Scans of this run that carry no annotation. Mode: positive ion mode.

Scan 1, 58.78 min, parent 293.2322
101.1111 100
237.1141 9
58.9850 8
56.9350 7
222.0620 7
122.9330 7
95.0111 7
153.0570 6
246.9581 6
180.9110 5

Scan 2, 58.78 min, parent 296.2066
226.0560 100
225.0220 41
90.9880 18
72.9911 18
228.0400 11
74.0520 10
87.0980 9
92.0800 9
226.9700 6
58.9971 5

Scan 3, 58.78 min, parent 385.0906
224.9980 100
239.1091 38
221.1660 25
99.0551 25
299.0681 22
91.0611 18
166.9861 14
149.0361 14
73.0350 13
227.0300 12

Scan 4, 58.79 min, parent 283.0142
141.9771 100
88.0611 39
54.8961 11

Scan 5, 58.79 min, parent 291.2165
56.9750 100
273.0490 52
120.8710 50
58.9100 45
249.1841 37
80.9490 25
177.1841 23
95.0840 20
123.0631 19
217.2261 18

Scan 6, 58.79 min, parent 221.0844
148.9520 100
73.0070 21
91.0031 17
92.9980 14
209.0331 9
74.9851 8
177.0700 6
205.0520 6
56.9970 5
121.0820 5

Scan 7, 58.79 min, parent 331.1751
99.0250 100
91.0670 12
313.3400 10
91.9550 10
108.0720 8
242.0220 8
117.0530 7
149.9720 7
97.1211 7
163.0820 7

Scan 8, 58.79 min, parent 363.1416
149.0160 100
56.9821 37
250.8521 9
99.0211 5
320.8871 5
85.0421 5
166.9301 3
284.1880 3
95.0241 3
345.1901 3

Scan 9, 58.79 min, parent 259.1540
54.8920 100
217.0761 80
213.0190 77
241.0850 75
123.0500 69
111.0510 69
231.1430 68
214.8960 63
129.1090 62
57.0320 60

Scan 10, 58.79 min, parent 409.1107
228.9420 100
271.0290 52
100.9910 20
272.7831 13
158.8540 10
348.8180 9
341.0540 9
120.9450 8
145.0280 8
367.2331 8

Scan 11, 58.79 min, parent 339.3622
56.9381 100
83.0670 92
71.0580 67
69.0121 54
111.1341 46
303.1490 33
85.0431 32
215.1581 32
162.9780 32
95.0881 26

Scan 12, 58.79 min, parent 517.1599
239.0390 100
225.0300 72
221.0500 62
72.9550 23
355.1570 22
90.9471 19
148.9260 13
226.8861 12
499.0891 9
86.0841 8

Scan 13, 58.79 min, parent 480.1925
223.1151 100
373.1830 59
297.0360 58
226.9541 41
241.0241 39
299.0040 36
239.0220 35
228.1450 33
286.8820 33
167.0820 32

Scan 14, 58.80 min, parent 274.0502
202.1750 100
220.0491 87
256.1331 45
192.1320 26
191.7740 22
113.0750 22
201.7670 21
119.0711 21
68.9480 21
232.0030 20

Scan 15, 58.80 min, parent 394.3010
149.9381 100
376.3510 36
119.9190 34
85.0220 34
305.0800 32
242.1140 29
57.0120 28
162.9920 27
171.1511 27
334.9340 26

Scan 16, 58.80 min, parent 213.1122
141.0080 100
95.0881 93
56.9990 69
157.9751 35
88.0911 26
196.1860 26
105.0271 22
69.0401 16
77.0510 16
198.9850 15

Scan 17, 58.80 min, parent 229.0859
100.0490 100
68.9640 13
108.0030 10
114.0780 9
115.0870 7
55.0580 4
88.0691 3
56.9711 3
83.0760 2
142.0080 2

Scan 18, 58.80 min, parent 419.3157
172.2190 100
171.1720 92
56.9480 25
71.0520 13
57.9250 13
71.9440 13
127.1290 11
343.2120 10
207.0510 10
340.0740 10

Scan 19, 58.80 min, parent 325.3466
56.9700 100
70.9440 65
97.0501 57
85.0630 56
83.0010 52
95.1070 52
68.9660 50
137.0230 41
123.0170 35
223.2200 33

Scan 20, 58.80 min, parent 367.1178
101.0560 100
243.9930 23
245.0271 20
225.8411 7
102.9890 7
199.9551 6
57.0280 5
331.8000 5
350.2770 5
192.9290 5

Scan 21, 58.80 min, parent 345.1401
98.9950 100
223.0761 36
205.1811 35
145.0590 28
86.9310 24
221.9441 22
329.0451 22
108.0581 19
129.0660 14
137.0320 13

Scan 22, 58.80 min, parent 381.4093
56.9541 100
85.1071 63
70.9570 51
299.0010 35
68.9720 35
345.2560 33
54.9720 25
109.0941 24
269.1710 22
278.9210 22

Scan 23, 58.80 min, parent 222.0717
204.0770 100
72.9630 99
91.0370 93
74.0120 66
92.0871 61
86.9730 9
74.9291 7
166.0470 7
162.0050 5
175.9870 5

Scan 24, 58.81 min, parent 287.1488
111.0610 100
99.0270 86
68.9841 67
162.0041 43
54.9500 34
124.9910 31
162.9811 26
160.8611 24
56.9720 23
241.0511 21

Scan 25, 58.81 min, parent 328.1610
239.0990 100
221.1171 71
224.8910 17
98.9101 10
234.0911 8
225.2090 8
73.0080 8
57.0630 7
90.9451 7
85.0530 6

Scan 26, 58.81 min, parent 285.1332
159.9010 100
268.9701 92
99.0050 90
56.9760 53
71.0830 39
143.1571 27
160.9490 25
125.0200 23
170.0091 23
225.0040 22

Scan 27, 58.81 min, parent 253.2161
99.0020 100
197.1071 87
56.9591 59
141.0640 54
123.1560 34
179.0541 33
95.1150 33
84.9710 31
80.9830 28
97.0481 26

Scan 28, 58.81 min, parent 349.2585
146.9931 100
229.1480 66
228.8091 51
56.9411 33
148.9501 23
85.0000 16
271.1440 12
108.9511 12
261.2480 11
331.2961 11

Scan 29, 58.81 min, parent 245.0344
163.0920 100
160.9640 77
144.9771 76
216.9950 45
54.9320 41
221.8340 31
99.0300 29
204.0950 24
222.1601 24
84.0450 21

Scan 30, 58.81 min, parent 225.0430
55.0300 100
83.0950 53
72.9280 22
209.1530 5
107.0430 3
121.0631 3
56.9610 3
109.1010 3
95.0360 3
123.0740 2

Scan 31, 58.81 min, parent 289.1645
98.9340 100
55.0340 41
217.0780 30
228.9301 27
271.0900 26
159.0710 26
121.0951 24
111.1260 22
191.1570 21
69.0580 21

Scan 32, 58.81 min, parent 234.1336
56.9320 100
179.1091 86
123.0060 11
217.2460 7
95.0441 6
101.0410 3
175.1061 3
121.0591 3
133.0381 3
193.0780 3

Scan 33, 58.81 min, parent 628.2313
370.9351 100
226.9500 80
241.0250 61
299.0110 57
240.0090 51
73.0800 48
223.0260 46
239.0820 44
301.0510 41
229.1210 38

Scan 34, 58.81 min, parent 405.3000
71.0970 100
227.0460 75
298.0700 73
297.1360 52
56.9300 49
228.0051 45
148.9140 42
150.9840 37
85.1050 36
296.1910 36

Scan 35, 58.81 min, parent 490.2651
99.0600 100
420.0820 83
401.8160 44
438.7140 29
147.0251 28
312.8730 26
215.2361 21
100.0950 21
287.2040 20
262.0851 19

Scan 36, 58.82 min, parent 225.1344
54.9470 100
104.9670 40
79.0381 20
146.9960 7
56.9331 6
99.0510 6
68.9650 5
95.0831 5
197.1230 4
208.9590 3

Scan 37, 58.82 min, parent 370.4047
300.0091 100
149.0320 73
168.0710 69
167.0150 66
149.9350 45
299.0530 28
282.0200 17
327.9961 13
72.9870 12
225.1161 10

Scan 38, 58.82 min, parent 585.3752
184.0600 100
471.1051 92
284.0351 83
201.8230 79
385.0580 70
232.9230 68
567.2800 66
86.0090 63
301.8880 63
535.6060 61

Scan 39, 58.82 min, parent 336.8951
308.7700 100
87.0920 91
309.0811 54
319.0440 35
308.2301 31
137.0771 25
309.3850 25
268.9360 25
56.9510 23
245.1950 22

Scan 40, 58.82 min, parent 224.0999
149.9550 100
148.9540 51
99.9761 32
167.9670 27
73.0061 21
178.0390 19
206.1100 16
121.9650 15
92.9800 14
92.0340 12

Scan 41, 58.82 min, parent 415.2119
344.8820 100
119.0890 66
73.0460 49
91.0220 31
102.0171 10
103.0990 8
179.1110 5
219.9240 4
201.9800 4
127.1700 4

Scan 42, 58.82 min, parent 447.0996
149.0470 100
360.9771 80
73.0530 25
359.0170 22
91.0301 22
85.0970 15
56.9670 14
166.9100 14
71.0230 14
343.0681 10

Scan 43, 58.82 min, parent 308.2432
101.0750 100
58.9500 59
121.0301 41
290.3251 38
129.0391 29
56.9750 29
72.9540 25
114.9661 22
291.0710 20
262.1241 19

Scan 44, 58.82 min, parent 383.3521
70.9461 100
326.9020 92
135.9110 90
123.1080 88
109.0240 74
230.8580 71
242.1570 71
181.1570 70
323.2941 64
365.3250 63

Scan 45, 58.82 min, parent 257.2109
56.9321 100
108.0270 50
135.9080 39
99.1071 28
69.0150 28
70.9490 26
54.9101 25
201.1561 22
142.0110 21
83.1150 20

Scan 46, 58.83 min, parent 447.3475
148.9590 100
149.9310 48
71.0790 27
362.1440 26
84.9850 22
57.0320 19
360.8840 17
166.8951 14
99.0500 13
71.9710 11

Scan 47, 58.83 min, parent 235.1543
179.1861 100
56.9491 100
123.0850 8
101.1171 7
95.0360 4
217.1550 4
133.0641 3
163.1251 3
121.1171 3
173.1781 3

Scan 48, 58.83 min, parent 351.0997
101.1241 100
228.0690 18
305.1670 16
333.1060 15
80.9640 12
119.0260 10
123.0880 10
70.8850 10
231.0680 10
185.1550 9

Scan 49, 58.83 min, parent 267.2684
98.9110 100
248.9760 80
123.0981 61
56.9571 57
84.9810 57
231.1340 55
213.0350 41
95.1001 39
68.9681 35
70.9550 33

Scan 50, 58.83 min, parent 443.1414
203.1091 100
185.1250 25
139.1431 13
71.0260 12
121.0370 6
56.9931 6
239.0361 4
240.1350 3
315.2430 3
222.1400 3

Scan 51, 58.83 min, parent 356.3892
73.0351 100
285.9670 96
91.0670 80
56.9280 45
285.0280 38
249.1260 30
270.0860 29
73.9960 28
160.9010 25
71.0871 25

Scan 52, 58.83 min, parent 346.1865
98.9790 100
222.9501 46
86.9970 34
257.0191 30
107.9480 27
141.0210 22
213.9531 19
274.9030 18
222.1170 18
190.0100 18

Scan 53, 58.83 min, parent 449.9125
98.9220 100
210.9331 39
208.9110 35
355.1301 31
320.9980 29
284.7130 19
350.2050 19
433.0150 18
346.2391 17
338.2010 15

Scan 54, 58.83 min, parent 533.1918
225.0990 100
239.1350 92
238.8100 72
221.0601 65
223.1341 48
227.0981 45
240.1410 40
166.9861 38
240.9781 38
299.1960 36

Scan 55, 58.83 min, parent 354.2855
86.9740 100
58.9050 62
99.0040 20
336.1861 19
101.0531 19
88.0210 17
228.1160 13
337.0140 12
135.0040 11
69.0060 9

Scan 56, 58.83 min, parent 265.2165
56.9241 100
177.0431 90
209.0340 74
148.9830 71
247.2220 60
121.0650 56
71.0111 48
94.9660 44
92.9860 39
137.0660 38

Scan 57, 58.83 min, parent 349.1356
147.0331 100
228.9700 88
56.9950 34
149.0331 27
99.0120 21
271.0580 17
288.9751 12
58.9460 10
117.1190 10
119.0950 8

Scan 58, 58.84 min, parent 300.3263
282.1570 100
283.8730 73
86.0630 53
70.9920 40
57.0180 37
85.0650 35
111.1361 34
74.0140 31
95.0790 30
83.0880 26

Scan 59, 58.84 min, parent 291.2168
56.9920 100
274.1000 47
142.1140 39
185.2111 37
233.0261 36
245.2451 29
102.1300 28
71.0501 28
85.9491 26
213.8380 22

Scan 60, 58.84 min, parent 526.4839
100.0710 100
186.1470 10
326.3190 7
332.1700 6
331.8010 6
90.8791 5
356.1410 5
185.1940 5
441.8421 5
517.7290 4

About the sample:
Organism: Homo sapiens
Mass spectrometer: Orbitrap Eclipse
Material: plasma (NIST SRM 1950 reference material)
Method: MS/MS in quadrupole linear ion trap
Project: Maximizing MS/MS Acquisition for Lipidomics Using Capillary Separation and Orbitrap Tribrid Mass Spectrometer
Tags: lipidomics, nanoLC, tribrid instrument
